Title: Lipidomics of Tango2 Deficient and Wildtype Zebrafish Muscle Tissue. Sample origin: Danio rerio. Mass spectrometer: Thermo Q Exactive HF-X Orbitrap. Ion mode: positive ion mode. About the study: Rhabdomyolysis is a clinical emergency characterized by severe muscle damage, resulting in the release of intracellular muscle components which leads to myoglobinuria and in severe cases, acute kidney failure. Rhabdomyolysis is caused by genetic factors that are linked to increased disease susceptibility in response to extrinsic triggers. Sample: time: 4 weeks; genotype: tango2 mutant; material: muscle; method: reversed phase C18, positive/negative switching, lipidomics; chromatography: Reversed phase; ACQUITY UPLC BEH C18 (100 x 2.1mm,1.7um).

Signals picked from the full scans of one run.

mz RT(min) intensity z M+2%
1719.540 14.99 1.8e7 1 78
959.805 14.99 1.5e7 - -
1693.525 14.99 1.4e7 1 73
1771.570 14.99 9.7e6 1 -
957.834 14.99 8.5e6 - -
1667.511 14.99 5.9e6 1 89
933.791 15.02 6.9e7 1 -
649.519 15.02 3.6e7 1 -
655.566 15.02 2.1e7 - -
677.551 15.02 1.8e7 1 -
1745.554 15.02 1.5e7 1 91
955.772 15.02 1.1e7 1 -
1515.464 15.02 9.4e6 - -
985.822 15.02 9.1e6 1 -
1656.510 15.02 8.5e6 - -
317.248 15.02 6.0e6 - -
311.237 15.02 4.6e6 - -
651.535 15.04 7.9e7 1 -
623.504 15.04 5.1e7 - -
545.457 15.04 6.4e6 - -
975.816 15.04 5.0e6 - -
930.814 15.08 2.6e7 1 -
679.566 15.08 2.4e7 1 -
845.760 15.08 2.4e7 - -
539.495 15.08 1.7e7 - -
1682.527 15.08 1.5e7 - -
806.570 15.08 8.9e6 - -
971.847 15.08 7.4e6 - -
665.599 15.08 7.3e6 - -
684.603 15.08 6.8e6 - -
819.743 15.08 6.6e6 - -
671.562 15.08 6.4e6 - -
705.582 15.08 6.2e6 - -
647.503 15.08 5.8e6 - -
611.504 15.08 5.5e6 - -
827.750 15.08 5.4e6 - -
1129.320 15.08 5.1e6 - -
1797.583 15.08 4.8e6 - -
893.757 15.11 5.6e7 - -
894.758 15.11 5.5e7 - -
